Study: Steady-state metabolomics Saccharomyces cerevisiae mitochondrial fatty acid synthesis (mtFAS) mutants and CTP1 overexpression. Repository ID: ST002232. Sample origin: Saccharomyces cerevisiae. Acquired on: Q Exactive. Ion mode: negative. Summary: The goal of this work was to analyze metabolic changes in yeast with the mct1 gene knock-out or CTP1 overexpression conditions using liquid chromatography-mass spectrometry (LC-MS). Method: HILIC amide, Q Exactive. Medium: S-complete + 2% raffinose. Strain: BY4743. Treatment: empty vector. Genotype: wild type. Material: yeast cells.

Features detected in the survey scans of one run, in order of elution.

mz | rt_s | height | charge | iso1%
141.021 | 162 | 4.4e6 | - | -
238.085 | 162 | 4.3e6 | - | -
144.044 | 162 | 3.0e6 | - | -
198.042 | 162 | 2.9e6 | - | -
135.020 | 162 | 2.9e6 | - | -
208.063 | 162 | 2.5e6 | - | -
173.066 | 162 | 2.3e6 | - | -
77.015 | 162 | 2.1e6 | - | -
209.058 | 162 | 1.6e6 | - | -
262.085 | 162 | 1.6e6 | - | -
194.047 | 162 | 1.5e6 | - | -
142.016 | 162 | 1.8e6 | - | -
224.058 | 162 | 1.6e6 | - | -
101.000 | 163 | 2.7e6 | - | -
125.000 | 163 | 1.4e6 | - | -
149.047 | 163 | 8.0e6 | - | -
336.112 | 163 | 2.1e6 | - | -
137.047 | 163 | 1.8e6 | - | -
280.095 | 163 | 1.6e6 | - | -
275.069 | 163 | 1.5e6 | - | -
82.041 | 163 | 3.8e6 | - | -
87.009 | 163 | 8.9e6 | - | -
494.253 | 163 | 3.2e6 | - | -
116.051 | 163 | 1.9e6 | - | -
319.133 | 163 | 1.4e6 | - | -
450.263 | 164 | 1.1e7 | 1 | 27
101.025 | 164 | 7.4e6 | - | -
134.048 | 164 | 6.6e6 | - | -
82.030 | 164 | 4.2e6 | - | -
85.030 | 164 | 3.4e6 | - | -
171.103 | 164 | 3.2e6 | - | -
71.014 | 164 | 2.5e6 | - | -
115.040 | 164 | 2.4e6 | - | -
113.025 | 164 | 2.3e6 | - | -
277.123 | 164 | 2.2e6 | - | -
235.088 | 164 | 2.1e6 | - | -
396.216 | 164 | 1.8e6 | - | -
89.025 | 164 | 1.7e6 | - | -
291.100 | 164 | 1.5e6 | - | -
714.508 | 164 | 1.4e6 | - | -
399.148 | 164 | 1.4e6 | - | -
149.061 | 165 | 3.1e6 | - | -
478.294 | 165 | 2.9e6 | 1 | 32
313.130 | 165 | 2.7e6 | - | -
339.090 | 165 | 1.6e6 | - | -
788.545 | 165 | 1.5e6 | 1 | 56
357.156 | 165 | 1.1e7 | - | -
134.048 | 165 | 8.7e6 | - | -
771.530 | 165 | 3.1e6 | 1 | 54
774.529 | 165 | 1.6e6 | 1 | 51
535.316 | 165 | 5.4e6 | 1 | 34
552.331 | 165 | 4.1e6 | - | -
686.477 | 165 | 2.7e6 | 1 | 43
522.283 | 165 | 1.4e6 | - | -
300.142 | 166 | 1.5e6 | - | -
106.045 | 166 | 3.8e6 | - | -
103.018 | 166 | 1.4e6 | - | -
263.105 | 166 | 1.5e6 | - | -
121.060 | 166 | 2.7e6 | - | -
297.148 | 166 | 2.6e6 | - | -
214.110 | 166 | 2.1e6 | - | -
267.100 | 166 | 2.0e6 | - | -
257.116 | 166 | 2.0e6 | - | -
92.034 | 166 | 1.8e6 | - | -
108.057 | 167 | 5.7e6 | - | -
188.094 | 167 | 4.8e6 | - | -
358.159 | 167 | 2.4e6 | - | -
213.078 | 167 | 2.4e6 | - | -
215.105 | 167 | 1.9e6 | - | -
215.094 | 167 | 1.9e6 | - | -
241.121 | 167 | 1.8e6 | - | -
110.073 | 167 | 1.8e6 | - | -
187.099 | 167 | 1.8e6 | - | -
294.111 | 167 | 1.7e6 | - | -
538.315 | 167 | 3.4e6 | - | -
255.233 | 167 | 1.8e6 | - | -
121.028 | 167 | 4.1e6 | - | -
186.042 | 167 | 2.7e6 | - | -
164.047 | 168 | 4.6e6 | - | -
133.057 | 168 | 1.7e6 | - | -
135.040 | 168 | 1.6e6 | - | -
82.030 | 168 | 6.3e6 | - | -
123.057 | 169 | 8.8e6 | - | -
81.046 | 169 | 4.4e6 | - | -
134.073 | 169 | 3.9e6 | - | -
149.084 | 169 | 1.8e6 | - | -
113.061 | 169 | 5.9e6 | - | -
136.892 | 169 | 4.0e6 | - | -
222.079 | 169 | 2.3e6 | - | -
147.032 | 170 | 8.1e6 | - | -
159.032 | 170 | 6.7e6 | - | -
106.037 | 170 | 4.4e6 | - | -
121.028 | 170 | 4.0e6 | - | -
141.021 | 170 | 3.9e6 | - | -
144.044 | 170 | 3.3e6 | - | -
118.005 | 170 | 3.2e6 | - | -
124.016 | 170 | 2.9e6 | - | -
106.046 | 170 | 2.2e6 | - | -
102.010 | 170 | 2.0e6 | - | -
121.056 | 170 | 1.7e6 | - | -
154.041 | 170 | 1.6e6 | - | -
150.068 | 170 | 9.1e6 | - | -
185.071 | 170 | 2.1e6 | - | -
92.014 | 170 | 1.6e6 | - | -
215.058 | 170 | 1.6e6 | - | -
82.030 | 171 | 5.5e6 | - | -
162.079 | 171 | 4.2e6 | - | -
94.041 | 171 | 2.7e6 | - | -
123.068 | 171 | 1.9e6 | - | -
156.057 | 172 | 9.0e6 | - | -
187.063 | 172 | 7.9e6 | - | -
142.041 | 172 | 7.8e6 | - | -
155.037 | 172 | 7.6e6 | - | -
82.041 | 172 | 7.1e6 | - | -
182.047 | 172 | 5.7e6 | - | -
170.047 | 172 | 5.2e6 | - | -
107.038 | 172 | 4.4e6 | - | -
212.058 | 172 | 3.0e6 | - | -
158.056 | 172 | 2.8e6 | - | -
226.074 | 172 | 2.6e6 | - | -
129.034 | 172 | 2.2e6 | - | -
174.042 | 172 | 2.0e6 | - | -
102.010 | 172 | 1.9e6 | - | -
77.014 | 172 | 1.9e6 | - | -
93.046 | 172 | 1.9e6 | - | -
149.036 | 172 | 1.8e6 | - | -
167.037 | 172 | 1.6e6 | - | -
114.020 | 172 | 1.5e6 | - | -
130.029 | 172 | 1.5e6 | - | -
134.895 | 172 | 8.6e6 | - | -
120.021 | 172 | 7.2e6 | - | -
121.028 | 172 | 3.4e6 | - | -
124.016 | 172 | 2.5e6 | - | -
145.016 | 172 | 2.0e6 | - | -
101.000 | 172 | 1.4e6 | - | -
296.082 | 173 | 3.6e6 | - | -
535.316 | 173 | 3.4e6 | - | -
538.315 | 173 | 2.8e6 | 1 | 27
106.045 | 175 | 4.4e6 | - | -
197.058 | 175 | 2.3e6 | - | -
97.005 | 175 | 2.1e6 | - | -
198.042 | 175 | 1.9e6 | - | -
133.016 | 175 | 1.9e6 | - | -
106.046 | 175 | 1.8e6 | - | -
82.030 | 177 | 5.9e6 | - | -
82.041 | 177 | 5.2e6 | - | -
121.028 | 177 | 3.1e6 | - | -
191.058 | 177 | 3.0e6 | - | -
97.005 | 177 | 2.8e6 | - | -
84.029 | 177 | 2.1e6 | - | -
102.010 | 177 | 1.9e6 | - | -
106.037 | 177 | 1.6e6 | - | -
120.061 | 177 | 1.6e6 | - | -
134.048 | 177 | 1.1e7 | - | -
82.041 | 178 | 4.2e6 | - | -
117.021 | 179 | 4.7e6 | - | -
141.021 | 179 | 3.6e6 | - | -
118.005 | 179 | 3.1e6 | - | -
124.016 | 179 | 2.7e6 | - | -
121.028 | 179 | 2.6e6 | - | -
145.016 | 179 | 2.3e6 | - | -
133.016 | 179 | 1.7e6 | - | -
103.018 | 179 | 1.7e6 | - | -
130.029 | 179 | 1.5e6 | - | -
168.032 | 179 | 1.4e6 | - | -
134.048 | 180 | 1.1e7 | - | -
535.316 | 180 | 2.6e6 | - | -
538.316 | 180 | 1.8e6 | - | -
82.030 | 180 | 4.5e6 | - | -
82.041 | 180 | 4.4e6 | - | -
106.038 | 180 | 3.1e6 | - | -
280.132 | 181 | 1.6e6 | - | -
293.127 | 181 | 1.6e6 | - | -
292.132 | 181 | 1.5e6 | - | -
82.030 | 181 | 6.0e6 | - | -
82.041 | 181 | 5.7e6 | - | -
134.040 | 181 | 1.7e6 | - | -
145.016 | 182 | 1.8e6 | - | -
134.048 | 182 | 1.1e7 | - | -
121.028 | 182 | 3.1e6 | - | -
108.040 | 182 | 2.7e6 | - | -
97.005 | 182 | 2.2e6 | - | -
77.015 | 182 | 2.1e6 | - | -
96.010 | 182 | 2.0e6 | - | -
120.044 | 182 | 1.4e6 | - | -
82.030 | 183 | 6.3e6 | - | -
106.038 | 183 | 4.1e6 | - | -
131.072 | 184 | 2.2e6 | - | -
112.986 | 184 | 1.4e6 | - | -
134.895 | 185 | 1.1e7 | - | -
135.971 | 185 | 2.2e6 | - | -
82.030 | 185 | 6.9e6 | - | -
82.041 | 185 | 6.0e6 | - | -
106.046 | 185 | 1.8e6 | - | -
151.099 | 186 | 2.3e6 | - | -
149.061 | 186 | 2.1e6 | - | -
82.041 | 187 | 4.9e6 | - | -
242.176 | 187 | 2.5e6 | - | -
336.045 | 187 | 1.9e6 | - | -
135.051 | 188 | 1.7e6 | - | -
82.041 | 188 | 6.1e6 | - | -
81.046 | 188 | 3.7e6 | - | -
97.005 | 188 | 1.7e6 | - | -
120.061 | 188 | 1.4e6 | - | -
133.056 | 188 | 1.4e6 | - | -
116.051 | 189 | 2.6e6 | - | -
275.069 | 189 | 1.9e6 | - | -
304.167 | 189 | 1.6e6 | - | -
199.099 | 189 | 1.5e6 | - | -
303.138 | 189 | 1.7e6 | - | -
134.895 | 191 | 9.5e6 | - | -
87.009 | 191 | 6.4e6 | - | -
136.892 | 191 | 2.7e6 | - | -
135.971 | 191 | 2.1e6 | - | -
332.059 | 192 | 1.7e6 | - | -
506.325 | 193 | 3.7e6 | 1 | 32
82.041 | 193 | 4.9e6 | - | -
170.997 | 194 | 8.7e6 | - | -
94.981 | 194 | 3.8e6 | - | -
111.020 | 194 | 5.2e6 | - | -
82.041 | 194 | 4.9e6 | - | -
174.067 | 194 | 4.0e6 | - | -
396.008 | 194 | 3.0e6 | - | -
217.073 | 194 | 1.8e6 | - | -
342.088 | 195 | 7.3e6 | - | -
339.088 | 195 | 4.8e6 | - | -
356.104 | 195 | 4.2e6 | - | -
244.084 | 195 | 1.5e6 | - | -
203.094 | 195 | 2.7e6 | - | -
82.030 | 195 | 6.4e6 | - | -
82.041 | 195 | 5.0e6 | - | -
81.046 | 195 | 4.3e6 | - | -
106.045 | 195 | 2.5e6 | - | -
186.068 | 195 | 1.5e6 | - | -
141.021 | 195 | 3.2e6 | - | -
121.028 | 195 | 3.0e6 | - | -
144.044 | 195 | 2.7e6 | - | -
97.005 | 195 | 1.7e6 | - | -
133.016 | 195 | 1.6e6 | - | -
134.895 | 196 | 7.5e6 | - | -
180.078 | 196 | 1.4e6 | - | -
124.016 | 197 | 1.9e6 | - | -
134.040 | 197 | 1.5e6 | - | -
135.044 | 197 | 1.6e6 | - | -
136.892 | 198 | 3.7e6 | - | -
135.971 | 198 | 1.8e6 | - | -
111.020 | 200 | 8.2e6 | 1 | 6
257.078 | 200 | 2.7e6 | - | -
82.030 | 200 | 6.2e6 | - | -
131.062 | 200 | 2.0e6 | - | -
172.052 | 201 | 2.8e6 | - | -
150.068 | 202 | 9.7e6 | - | -
82.030 | 202 | 6.5e6 | - | -
82.041 | 202 | 5.8e6 | - | -
158.073 | 202 | 4.5e6 | 1 | 10
119.062 | 202 | 4.4e6 | - | -
81.046 | 202 | 4.0e6 | - | -
135.057 | 202 | 3.6e6 | - | -
137.036 | 202 | 3.1e6 | - | -
172.071 | 202 | 2.3e6 | - | -
91.034 | 202 | 2.2e6 | - | -
190.062 | 202 | 2.0e6 | - | -
147.057 | 202 | 1.9e6 | - | -
146.073 | 202 | 1.0e7 | - | -
162.068 | 202 | 6.8e6 | - | -
132.061 | 202 | 3.0e6 | - | -
97.041 | 202 | 2.6e6 | - | -
176.083 | 202 | 2.6e6 | - | -
164.083 | 202 | 2.2e6 | - | -
129.046 | 202 | 2.1e6 | - | -
110.025 | 202 | 1.5e6 | - | -
122.073 | 202 | 1.4e6 | - | -
253.121 | 203 | 1.8e6 | - | -
111.020 | 203 | 7.7e6 | - | -
241.084 | 203 | 3.5e6 | - | -
136.892 | 203 | 2.1e6 | - | -
134.048 | 205 | 6.3e6 | - | -
106.037 | 205 | 1.9e6 | - | -
106.037 | 205 | 1.8e6 | - | -
134.895 | 205 | 9.5e6 | - | -
82.041 | 206 | 5.0e6 | - | -
106.045 | 206 | 2.8e6 | - | -
119.049 | 206 | 1.9e6 | - | -
106.046 | 206 | 1.4e6 | - | -
82.030 | 207 | 5.6e6 | - | -
134.048 | 207 | 2.9e6 | - | -
82.030 | 209 | 8.9e6 | - | -
82.041 | 209 | 8.9e6 | - | -
81.046 | 209 | 4.6e6 | - | -
138.068 | 209 | 3.8e6 | - | -
165.078 | 209 | 2.7e6 | - | -
152.047 | 209 | 2.3e6 | - | -
98.025 | 209 | 2.1e6 | - | -
151.052 | 209 | 2.0e6 | - | -
130.029 | 209 | 1.5e6 | - | -
82.030 | 211 | 6.1e6 | - | -
479.298 | 211 | 2.6e6 | - | -
136.892 | 212 | 6.3e6 | - | -
125.036 | 214 | 2.8e6 | - | -
95.025 | 214 | 6.6e6 | - | -
82.030 | 214 | 6.4e6 | - | -
141.021 | 214 | 3.8e6 | - | -
117.046 | 214 | 2.6e6 | - | -
77.014 | 214 | 2.0e6 | - | -
151.063 | 214 | 1.7e6 | - | -
185.071 | 214 | 1.6e6 | - | -
173.047 | 214 | 9.8e6 | 1 | 9
147.032 | 214 | 7.1e6 | - | -
133.041 | 214 | 6.7e6 | - | -
82.041 | 214 | 6.0e6 | - | -
121.028 | 214 | 4.1e6 | - | -
123.020 | 214 | 3.3e6 | - | -
144.021 | 214 | 2.9e6 | - | -
148.063 | 214 | 2.5e6 | - | -
146.047 | 214 | 2.5e6 | - | -
176.047 | 214 | 2.4e6 | - | -
203.058 | 214 | 2.2e6 | - | -
102.010 | 214 | 2.1e6 | - | -
165.042 | 214 | 1.9e6 | - | -
171.032 | 214 | 1.9e6 | - | -
174.042 | 214 | 1.8e6 | - | -
230.068 | 214 | 1.8e6 | - | -
121.056 | 214 | 1.7e6 | - | -
134.040 | 214 | 1.6e6 | - | -
173.066 | 214 | 1.4e6 | - | -
478.294 | 215 | 9.9e6 | - | -
134.047 | 215 | 2.0e6 | - | -
132.021 | 215 | 3.7e6 | - | -
118.005 | 215 | 2.7e6 | - | -
145.016 | 215 | 2.4e6 | - | -
197.058 | 215 | 2.2e6 | - | -
133.016 | 215 | 1.7e6 | - | -
156.032 | 215 | 1.6e6 | - | -
82.041 | 216 | 5.1e6 | - | -
166.062 | 216 | 2.1e6 | - | -
122.056 | 216 | 2.0e6 | - | -
89.015 | 216 | 8.8e6 | - | -
120.021 | 216 | 6.7e6 | - | -
143.037 | 216 | 6.5e6 | - | -
82.030 | 216 | 5.8e6 | - | -
115.031 | 216 | 5.0e6 | - | -
108.021 | 216 | 4.5e6 | - | -
117.021 | 216 | 3.7e6 | - | -
150.031 | 216 | 3.5e6 | - | -
131.045 | 216 | 3.4e6 | - | -
130.046 | 216 | 3.3e6 | - | -
144.044 | 216 | 2.9e6 | - | -
97.005 | 216 | 2.3e6 | - | -
124.016 | 216 | 2.3e6 | - | -
119.045 | 216 | 2.1e6 | - | -
177.042 | 216 | 1.8e6 | - | -
198.042 | 216 | 1.8e6 | - | -
151.063 | 216 | 1.5e6 | - | -
82.030 | 218 | 4.2e6 | - | -
151.063 | 218 | 1.5e6 | - | -
81.046 | 219 | 3.4e6 | - | -
159.032 | 220 | 5.7e6 | - | -
144.044 | 220 | 2.8e6 | - | -
97.005 | 220 | 1.9e6 | - | -
136.892 | 220 | 8.4e6 | - | -
135.895 | 220 | 2.8e6 | - | -
112.986 | 220 | 1.7e6 | - | -
135.971 | 220 | 1.6e6 | - | -
82.030 | 221 | 4.9e6 | - | -
141.021 | 222 | 3.1e6 | - | -
82.030 | 223 | 5.7e6 | - | -
131.041 | 223 | 3.2e6 | - | -
118.005 | 223 | 2.4e6 | - | -
124.016 | 223 | 2.3e6 | - | -
102.010 | 223 | 2.1e6 | - | -
91.034 | 223 | 1.9e6 | - | -
197.047 | 223 | 1.4e6 | - | -
136.892 | 223 | 8.3e6 | - | -
82.041 | 223 | 4.9e6 | - | -
136.016 | 223 | 1.5e6 | - | -
82.041 | 225 | 5.9e6 | - | -
82.030 | 225 | 5.3e6 | - | -
135.895 | 225 | 5.0e6 | - | -
135.971 | 225 | 2.4e6 | - | -
153.869 | 225 | 2.0e6 | - | -
82.030 | 227 | 5.6e6 | - | -
82.041 | 227 | 5.1e6 | - | -
81.046 | 227 | 3.4e6 | - | -
121.028 | 227 | 3.2e6 | - | -
144.021 | 227 | 2.6e6 | - | -
97.005 | 227 | 2.4e6 | - | -
106.045 | 227 | 3.4e6 | - | -
151.063 | 227 | 1.6e6 | - | -
92.051 | 229 | 1.7e6 | - | -
82.041 | 229 | 4.3e6 | - | -
82.030 | 229 | 4.9e6 | - | -
136.892 | 231 | 1.1e7 | - | -
135.895 | 231 | 4.3e6 | - | -
135.971 | 231 | 2.8e6 | - | -
166.051 | 231 | 2.5e6 | - | -
132.901 | 231 | 2.1e6 | - | -
263.044 | 231 | 1.6e6 | - | -
121.028 | 231 | 4.0e6 | - | -
90.013 | 231 | 1.6e6 | - | -
82.041 | 232 | 5.2e6 | - | -
